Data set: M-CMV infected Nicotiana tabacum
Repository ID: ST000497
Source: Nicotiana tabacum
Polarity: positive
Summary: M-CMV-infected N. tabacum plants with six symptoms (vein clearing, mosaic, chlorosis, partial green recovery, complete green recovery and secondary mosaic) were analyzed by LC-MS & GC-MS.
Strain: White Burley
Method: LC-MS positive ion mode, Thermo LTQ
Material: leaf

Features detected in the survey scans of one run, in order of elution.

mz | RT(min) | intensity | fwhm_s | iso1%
704.7 | 0.65 | 2.6e4 | 3 | -
862.6 | 0.65 | 2.4e4 | 3 | -
211.1 | 0.65 | 2.3e4 | 4 | -
926.2 | 0.65 | 2.2e4 | 2 | -
594.7 | 0.65 | 2.0e4 | 4 | 62
766.9 | 0.65 | 1.9e4 | 1 | -
619.8 | 0.65 | 1.8e4 | 2 | -
860.5 | 0.65 | 1.8e4 | 2 | -
870.0 | 0.65 | 1.8e4 | 5 | -
516.7 | 0.65 | 1.8e4 | 2 | -
692.7 | 0.65 | 1.8e4 | 1 | -
775.7 | 0.65 | 1.8e4 | 2 | -
680.7 | 0.65 | 1.7e4 | 4 | -
950.6 | 0.65 | 1.6e4 | 2 | -
744.9 | 0.65 | 1.6e4 | 3 | -
706.6 | 0.65 | 1.5e4 | 2 | -
751.5 | 0.65 | 1.5e4 | 2 | -
622.8 | 0.65 | 1.4e4 | 3 | -
598.7 | 0.65 | 1.4e4 | 1 | -
914.5 | 0.65 | 1.4e4 | 5 | -
510.2 | 0.65 | 1.3e4 | 1 | -
854.5 | 0.65 | 1.3e4 | 4 | -
221.2 | 0.65 | 1.2e4 | 1 | -
733.6 | 0.65 | 1.2e4 | 2 | -
580.1 | 0.65 | 1.2e4 | 3 | -
746.5 | 0.65 | 1.2e4 | 2 | -
729.0 | 0.65 | 1.2e4 | 5 | -
332.0 | 0.65 | 1.1e4 | 2 | -
946.4 | 0.65 | 1.1e4 | 5 | -
296.3 | 0.65 | 1.1e4 | 1 | -
993.5 | 0.65 | 1.1e4 | 3 | 83
653.7 | 0.65 | 1.0e4 | 2 | -
571.8 | 0.65 | 9.4e3 | 2 | -
568.3 | 0.65 | 9.1e3 | 2 | -
578.9 | 0.65 | 9.0e3 | 2 | -
380.2 | 0.65 | 4.6e4 | 2 | -
354.8 | 0.65 | 3.6e4 | 1 | -
156.1 | 0.65 | 2.8e4 | 2 | -
419.0 | 0.65 | 2.8e4 | 2 | -
938.2 | 0.65 | 2.3e4 | 2 | -
174.2 | 0.65 | 2.1e4 | 2 | -
735.9 | 0.65 | 2.1e4 | 1 | -
265.1 | 0.65 | 2.0e4 | 2 | -
813.2 | 0.65 | 1.9e4 | 5 | -
917.5 | 0.65 | 1.9e4 | 2 | -
961.2 | 0.65 | 1.9e4 | 2 | -
966.1 | 0.65 | 1.8e4 | 4 | -
942.9 | 0.65 | 1.7e4 | 2 | -
434.0 | 0.65 | 1.7e4 | 2 | -
822.7 | 0.65 | 1.6e4 | 4 | -
727.9 | 0.65 | 1.5e4 | 2 | -
793.1 | 0.65 | 1.4e4 | 2 | -
955.0 | 0.65 | 1.4e4 | 7 | -
447.0 | 0.65 | 1.4e4 | 2 | -
947.4 | 0.65 | 1.3e4 | 7 | -
843.9 | 0.65 | 1.3e4 | 5 | -
959.1 | 0.65 | 1.2e4 | 2 | -
667.2 | 0.65 | 1.2e4 | 2 | -
222.3 | 0.65 | 1.2e4 | 2 | -
944.5 | 0.65 | 1.0e4 | 3 | -
891.4 | 0.65 | 9.8e3 | 2 | -
212.1 | 0.65 | 9.6e3 | 2 | -
303.4 | 0.65 | 8.9e3 | 3 | -
293.9 | 0.66 | 4.0e4 | 2 | -
286.9 | 0.66 | 3.0e4 | 2 | -
369.1 | 0.66 | 2.4e4 | 2 | -
267.1 | 0.66 | 1.2e4 | 2 | -
89.0 | 0.67 | 3.2e4 | 9 | -
320.4 | 0.67 | 2.7e4 | 2 | -
276.4 | 0.67 | 1.7e4 | 2 | -
334.9 | 0.68 | 5.1e4 | 2 | -
130.1 | 0.68 | 3.0e4 | 2 | -
266.2 | 0.68 | 2.8e4 | 2 | -
101.0 | 0.68 | 2.7e4 | 27 | -
306.4 | 0.68 | 1.9e4 | 2 | -
334.2 | 0.68 | 1.9e4 | 2 | -
350.1 | 0.68 | 1.2e4 | 4 | 29
331.4 | 0.68 | 1.1e4 | 3 | -
291.0 | 0.68 | 4.6e4 | 2 | -
201.2 | 0.68 | 4.1e4 | 4 | -
375.0 | 0.68 | 3.9e4 | 2 | -
290.2 | 0.68 | 1.4e4 | 2 | -
490.0 | 0.68 | 1.2e4 | 2 | -
151.1 | 0.70 | 4.5e4 | 8 | -
141.1 | 0.70 | 4.0e4 | 2 | -
114.0 | 0.70 | 3.7e4 | 1 | -
332.2 | 0.70 | 2.1e4 | 2 | 34
258.2 | 0.70 | 1.2e4 | 2 | -
275.3 | 0.70 | 8.8e3 | 3 | -
127.1 | 0.70 | 2.7e4 | 25 | -
228.1 | 0.70 | 2.3e4 | 8 | -
159.1 | 0.70 | 1.6e4 | 5 | -
325.2 | 0.70 | 1.6e4 | 2 | -
97.0 | 0.70 | 1.2e4 | 4 | -
214.2 | 0.70 | 9.3e3 | 3 | -
252.2 | 0.70 | 8.4e3 | 2 | -
256.2 | 0.71 | 2.3e4 | 2 | -
249.2 | 0.71 | 1.9e4 | 4 | -
220.1 | 0.71 | 1.7e4 | 3 | -
221.2 | 0.71 | 1.4e4 | 4 | -
108.0 | 0.71 | 1.0e4 | 8 | -
257.3 | 0.71 | 9.5e3 | 2 | -
248.3 | 0.71 | 8.5e3 | 4 | -
310.2 | 0.72 | 4.0e4 | 2 | 20
129.1 | 0.72 | 3.4e4 | 2 | -
222.2 | 0.72 | 2.4e4 | 5 | -
246.3 | 0.72 | 2.4e4 | 2 | -
100.0 | 0.72 | 1.8e4 | 8 | -
281.3 | 0.72 | 1.0e4 | 3 | -
165.1 | 0.72 | 1.7e4 | 11 | -
247.2 | 0.72 | 1.0e4 | 4 | -
395.3 | 0.72 | 9.2e3 | 2 | -
203.1 | 0.73 | 4.7e4 | 5 | -
360.2 | 0.73 | 3.7e4 | 3 | 24
110.1 | 0.73 | 2.1e4 | 3 | -
146.1 | 0.73 | 1.9e4 | 5 | -
376.3 | 0.73 | 1.2e4 | 3 | -
111.0 | 0.74 | 1.8e4 | 4 | -
125.0 | 0.74 | 1.4e4 | 7 | -
346.2 | 0.74 | 1.1e4 | 3 | -
337.2 | 0.74 | 9.1e3 | 3 | -
234.1 | 0.75 | 4.4e4 | 2 | -
308.0 | 0.75 | 3.0e4 | 3 | -
235.1 | 0.75 | 3.0e4 | 2 | -
532.2 | 0.75 | 1.6e4 | 2 | 24
393.9 | 0.75 | 1.2e4 | 3 | -
492.3 | 0.75 | 9.5e3 | 3 | -
251.1 | 0.76 | 1.3e4 | 4 | -
849.8 | 0.76 | 1.2e4 | 2 | 30
255.1 | 0.76 | 2.6e4 | 2 | -
394.2 | 0.76 | 1.1e4 | 4 | -
340.1 | 0.76 | 1.0e4 | 3 | -
99.0 | 0.77 | 2.1e4 | 6 | -
369.5 | 0.77 | 1.4e4 | 2 | -
244.2 | 0.78 | 1.8e4 | 2 | -
372.2 | 0.78 | 1.5e4 | 5 | -
224.2 | 0.81 | 2.2e4 | 10 | -
401.9 | 0.81 | 1.6e4 | 2 | -
215.1 | 0.81 | 1.3e4 | 3 | -
316.1 | 0.81 | 1.2e4 | 2 | -
268.1 | 0.81 | 9.7e3 | 5 | -
238.2 | 0.81 | 8.9e3 | 3 | -
401.6 | 0.81 | 1.5e4 | 3 | -
240.1 | 0.81 | 1.4e4 | 2 | -
552.2 | 0.81 | 9.8e3 | 2 | 25
365.3 | 0.82 | 2.0e4 | 2 | -
277.3 | 0.82 | 1.7e4 | 7 | -
261.2 | 0.82 | 1.4e4 | 3 | -
305.3 | 0.82 | 1.1e4 | 4 | -
835.9 | 0.82 | 1.1e4 | 2 | -
783.1 | 0.82 | 1.0e4 | 3 | -
358.5 | 0.82 | 9.7e3 | 2 | -
738.1 | 0.82 | 3.1e4 | 1 | 53
677.1 | 0.82 | 2.9e4 | 2 | 30
325.2 | 0.82 | 2.3e4 | 2 | -
269.2 | 0.82 | 2.0e4 | 2 | -
522.2 | 0.82 | 1.3e4 | 2 | 20
324.5 | 0.82 | 1.1e4 | 1 | -
676.2 | 0.82 | 1.1e4 | 3 | -
342.5 | 0.82 | 9.9e3 | 2 | -
684.4 | 0.82 | 9.7e3 | 2 | 35
396.0 | 0.83 | 1.9e4 | 4 | 13
701.1 | 0.83 | 1.8e4 | 2 | -
543.4 | 0.83 | 1.1e4 | 2 | 22
246.3 | 0.84 | 2.2e4 | 5 | -
263.3 | 0.84 | 8.9e3 | 2 | -
264.3 | 0.85 | 4.5e4 | 2 | 23
306.2 | 0.85 | 1.2e4 | 2 | -
190.1 | 0.86 | 4.6e4 | 3 | -
182.1 | 0.86 | 3.1e4 | 5 | -
138.1 | 0.86 | 1.9e4 | 2 | -
343.2 | 0.86 | 1.4e4 | 4 | -
177.1 | 0.86 | 2.2e4 | 3 | -
248.0 | 0.88 | 3.7e4 | 4 | -
206.2 | 0.88 | 3.5e4 | 4 | -
245.2 | 0.88 | 3.4e4 | 2 | -
584.0 | 0.88 | 2.8e4 | 4 | 21
249.1 | 0.88 | 1.8e4 | 3 | -
405.1 | 0.88 | 1.5e4 | 3 | -
293.2 | 0.88 | 1.3e4 | 4 | -
178.1 | 0.88 | 1.1e4 | 6 | -
236.1 | 0.88 | 9.6e3 | 2 | -
250.1 | 0.88 | 9.4e3 | 4 | -
167.0 | 0.88 | 5.2e4 | 3 | -
133.0 | 0.88 | 4.2e4 | 7 | -
157.0 | 0.88 | 4.1e4 | 4 | -
203.2 | 0.88 | 3.4e4 | 2 | -
436.9 | 0.88 | 2.6e4 | 3 | 20
320.0 | 0.88 | 1.9e4 | 3 | -
391.2 | 0.88 | 1.9e4 | 14 | -
158.2 | 0.88 | 1.1e4 | 25 | -
340.2 | 0.89 | 4.2e4 | 4 | -
244.2 | 0.90 | 4.7e4 | 2 | -
368.2 | 0.90 | 1.3e4 | 2 | -
270.1 | 0.90 | 1.3e4 | 2 | -
369.1 | 0.91 | 4.6e4 | 2 | 18
278.5 | 0.91 | 2.5e4 | 2 | -
271.2 | 0.91 | 1.7e4 | 7 | -
413.8 | 0.91 | 1.7e4 | 2 | -
216.2 | 0.91 | 1.0e4 | 5 | -
